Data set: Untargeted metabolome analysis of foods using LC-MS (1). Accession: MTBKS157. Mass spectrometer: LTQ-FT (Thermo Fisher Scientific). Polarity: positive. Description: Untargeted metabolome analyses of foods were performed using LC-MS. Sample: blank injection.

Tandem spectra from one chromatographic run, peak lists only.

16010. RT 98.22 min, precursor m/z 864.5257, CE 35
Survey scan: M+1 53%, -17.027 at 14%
mz	RA
248.144	5
297.119	5
375.218	9
427.374	5
477.294	11
523.287	4
567.201	10
593.115	8
639.342	7
711.434	6
743.110	26
743.744	18
847.146	100

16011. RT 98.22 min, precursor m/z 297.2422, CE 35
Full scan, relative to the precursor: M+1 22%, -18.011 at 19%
mz	RA
109.072	7
138.975	9
196.980	25
211.123	6
223.228	5
239.166	28
240.838	4
279.220	100

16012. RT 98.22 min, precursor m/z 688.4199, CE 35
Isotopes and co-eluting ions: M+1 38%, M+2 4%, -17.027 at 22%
mz	RA
463.255	7
464.270	9
567.121	22
568.175	74
671.278	42
672.319	100

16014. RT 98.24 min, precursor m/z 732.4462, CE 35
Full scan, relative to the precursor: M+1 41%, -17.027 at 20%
mz	RA
611.259	54
715.359	100

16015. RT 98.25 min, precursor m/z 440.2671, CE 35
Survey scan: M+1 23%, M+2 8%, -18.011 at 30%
mz	RA
159.102	20
171.061	100
175.062	34
245.269	75
272.081	58
277.115	20
281.223	19
282.243	32
287.352	20
289.057	84
339.313	21
365.894	48
394.260	66
404.497	37
409.396	32
422.218	39
423.387	69
424.046	33

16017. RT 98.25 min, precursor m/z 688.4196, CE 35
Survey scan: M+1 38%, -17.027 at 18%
mz	RA
464.374	4
524.272	4
567.213	30
568.203	70
671.161	42
671.800	14
672.402	100

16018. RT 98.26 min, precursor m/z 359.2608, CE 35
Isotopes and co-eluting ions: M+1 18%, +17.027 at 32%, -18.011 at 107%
mz	RA
149.008	4
265.245	14
314.993	7
341.315	100
342.361	5

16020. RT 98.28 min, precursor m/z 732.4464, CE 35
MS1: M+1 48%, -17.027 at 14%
mz	RA
329.362	11
375.304	5
507.321	5
520.964	7
567.210	7
610.646	8
611.274	80
715.214	100

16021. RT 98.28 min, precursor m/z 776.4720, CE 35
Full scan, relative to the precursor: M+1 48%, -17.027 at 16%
mz	RA
312.899	4
329.312	5
567.627	8
653.259	5
655.237	60
715.326	5
716.631	6
759.392	100

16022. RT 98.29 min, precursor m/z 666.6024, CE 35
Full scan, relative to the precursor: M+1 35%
mz	RA
374.129	12
595.966	31
610.319	9
633.440	68
648.623	100
650.042	30

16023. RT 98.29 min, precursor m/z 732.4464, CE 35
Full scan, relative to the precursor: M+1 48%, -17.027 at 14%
mz	RA
505.202	4
507.534	5
520.820	5
611.293	97
612.269	80
715.247	100
716.314	96

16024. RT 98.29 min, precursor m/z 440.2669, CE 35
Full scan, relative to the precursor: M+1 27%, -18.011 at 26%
mz	RA
126.920	49
142.950	14
155.118	8
177.075	24
221.123	13
241.065	53
277.322	30
281.348	13
341.367	22
355.100	13
370.230	38
386.058	14
394.182	11
404.814	43
421.328	26
422.485	100

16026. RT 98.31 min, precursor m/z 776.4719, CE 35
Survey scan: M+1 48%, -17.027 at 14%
mz	RA
329.231	4
477.137	5
551.310	11
655.213	53
759.241	100

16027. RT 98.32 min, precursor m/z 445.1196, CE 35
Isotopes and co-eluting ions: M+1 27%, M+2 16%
mz	RA
341.129	13
429.028	100

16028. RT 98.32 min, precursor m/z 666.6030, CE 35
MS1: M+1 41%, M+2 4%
mz	RA
241.299	100
269.211	44
282.142	100
352.401	27
359.306	68
481.230	20
588.363	80
648.519	31

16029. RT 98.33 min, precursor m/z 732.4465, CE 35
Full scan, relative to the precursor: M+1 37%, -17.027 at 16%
mz	RA
447.927	4
467.544	4
507.153	5
521.984	4
524.489	4
536.325	5
611.276	60
612.229	47
612.864	6
615.213	6
715.248	92
716.291	100

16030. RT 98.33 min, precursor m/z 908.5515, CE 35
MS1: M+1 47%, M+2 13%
mz	RA
329.217	8
463.331	8
479.584	4
634.946	5
639.307	6
672.682	13
787.474	26
891.450	100

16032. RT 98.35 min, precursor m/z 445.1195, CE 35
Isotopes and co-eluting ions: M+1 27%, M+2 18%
mz	RA
341.123	11
429.094	100

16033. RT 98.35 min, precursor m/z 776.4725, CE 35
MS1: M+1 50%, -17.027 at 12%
mz	RA
329.222	11
373.192	7
435.337	4
551.248	21
567.250	8
611.003	9
655.223	64
759.226	100

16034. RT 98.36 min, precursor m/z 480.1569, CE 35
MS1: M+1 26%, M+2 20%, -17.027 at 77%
mz	RA
204.964	24
271.268	38
345.269	15
379.081	100
402.439	43
408.418	20
445.185	25
456.870	53
462.701	51
463.344	53

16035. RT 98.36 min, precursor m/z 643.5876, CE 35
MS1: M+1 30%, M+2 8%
mz	RA
184.166	13
237.021	100
335.271	21
371.880	34
416.060	19
449.548	24
531.323	58
554.187	59
569.260	12
576.100	30
594.439	92

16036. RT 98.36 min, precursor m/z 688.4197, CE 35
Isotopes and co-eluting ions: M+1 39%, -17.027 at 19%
mz	RA
464.383	5
567.273	39
568.245	51
671.157	36
672.233	100

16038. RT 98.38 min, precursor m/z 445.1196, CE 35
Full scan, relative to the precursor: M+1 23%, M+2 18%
mz	RA
341.205	19
429.095	100

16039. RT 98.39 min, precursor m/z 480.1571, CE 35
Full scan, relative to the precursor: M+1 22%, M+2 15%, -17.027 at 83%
mz	RA
199.068	12
287.175	9
299.234	48
317.265	30
329.923	13
376.347	20
413.386	18
435.657	47
436.423	10
439.211	9
447.822	11
460.912	23
462.469	100

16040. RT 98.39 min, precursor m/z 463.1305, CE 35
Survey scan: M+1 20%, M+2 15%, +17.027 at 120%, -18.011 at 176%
mz	RA
213.065	19
261.023	14
269.278	11
275.097	47
297.268	67
318.305	11
321.271	24
326.952	44
341.032	51
389.247	47
390.128	27
434.242	52
444.709	100
445.449	57

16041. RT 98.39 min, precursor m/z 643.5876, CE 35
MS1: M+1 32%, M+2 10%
mz	RA
319.950	100

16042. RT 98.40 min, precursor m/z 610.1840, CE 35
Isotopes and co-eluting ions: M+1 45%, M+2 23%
mz	RA
267.078	13
281.178	5
355.162	100
371.112	11
415.078	5
591.403	7

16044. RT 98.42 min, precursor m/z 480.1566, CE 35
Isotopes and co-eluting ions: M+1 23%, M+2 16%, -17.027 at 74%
mz	RA
272.907	31
403.414	23
408.364	39
409.260	12
444.986	11
449.227	55
461.401	71
462.094	100

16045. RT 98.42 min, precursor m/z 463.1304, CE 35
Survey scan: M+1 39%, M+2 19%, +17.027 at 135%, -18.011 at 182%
mz	RA
170.967	30
184.999	54
235.240	100
257.921	68
445.205	25

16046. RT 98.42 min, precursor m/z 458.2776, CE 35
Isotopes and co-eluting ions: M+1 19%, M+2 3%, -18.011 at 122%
mz	RA
132.920	12
139.066	12
141.177	11
144.828	5
175.124	25
205.062	17
207.043	10
234.183	11
238.927	7
261.134	5
299.183	5
336.143	6
343.821	4
365.221	5
384.055	9
399.084	16
404.448	11
407.959	9
409.100	12
410.184	6
411.104	5
412.368	4
414.048	7
422.758	23
427.413	11
440.312	100
441.092	18

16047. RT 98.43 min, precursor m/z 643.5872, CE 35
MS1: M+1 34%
mz	RA
264.024	29
393.021	19
460.186	37
508.473	59
554.858	49
587.129	67
599.600	52
625.047	100

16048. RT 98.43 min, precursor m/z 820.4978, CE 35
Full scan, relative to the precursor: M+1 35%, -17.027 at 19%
mz	RA
253.241	8
313.279	4
509.308	6
533.220	13
593.057	5
595.205	8
699.377	85
803.380	100

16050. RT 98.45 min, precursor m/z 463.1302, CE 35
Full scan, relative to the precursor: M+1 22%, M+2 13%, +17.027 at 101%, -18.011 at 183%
mz	RA
136.825	8
185.108	7
191.061	5
193.148	22
211.234	14
236.871	4
281.166	39
313.363	9
352.298	9
371.360	19
393.429	7
400.480	8
402.960	5
429.188	8
445.006	100
446.293	7
447.277	6

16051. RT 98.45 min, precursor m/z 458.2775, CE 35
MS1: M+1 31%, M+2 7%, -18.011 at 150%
mz	RA
152.884	13
159.071	10
171.018	9
185.149	33
209.066	12
224.947	25
275.019	16
293.136	18
300.960	28
314.060	19
337.246	25
379.302	39
387.291	21
404.802	30
408.292	60
422.152	52
423.430	99
427.038	48
439.746	60
440.481	100

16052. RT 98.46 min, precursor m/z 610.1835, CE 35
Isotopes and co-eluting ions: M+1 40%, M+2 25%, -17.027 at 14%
mz	RA
221.027	7
251.016	4
267.043	10
355.017	100
577.074	9
590.981	6
591.937	6
592.637	9

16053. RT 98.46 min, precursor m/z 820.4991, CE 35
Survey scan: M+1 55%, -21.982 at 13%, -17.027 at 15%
mz	RA
373.288	10
461.358	13
477.702	5
549.194	8
595.013	12
651.239	6
653.420	16
699.230	50
703.146	7
759.692	11
785.185	7
803.102	100
804.012	6

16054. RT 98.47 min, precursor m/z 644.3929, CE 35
mz	RA
419.316	7
523.214	71
626.564	14
627.321	100

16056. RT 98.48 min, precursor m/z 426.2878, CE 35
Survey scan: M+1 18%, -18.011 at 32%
mz	RA
130.968	5
194.932	5
209.210	6
255.917	10
271.217	5
302.172	21
339.348	21
355.308	14
363.431	5
372.120	11
380.369	7
381.436	13
388.007	10
390.426	5
408.080	100
408.866	9

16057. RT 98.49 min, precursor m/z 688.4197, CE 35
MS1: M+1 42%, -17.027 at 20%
mz	RA
463.137	10
567.172	83
671.208	100

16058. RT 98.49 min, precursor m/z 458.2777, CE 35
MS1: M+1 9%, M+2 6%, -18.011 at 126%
mz	RA
158.924	87
165.124	76
175.097	16
179.109	23
220.989	43
279.061	32
281.891	29
344.304	28
358.786	36
371.122	43
408.696	27
409.373	44
416.827	67
423.258	100
426.032	17
430.313	20
439.517	100
440.298	77
441.198	96
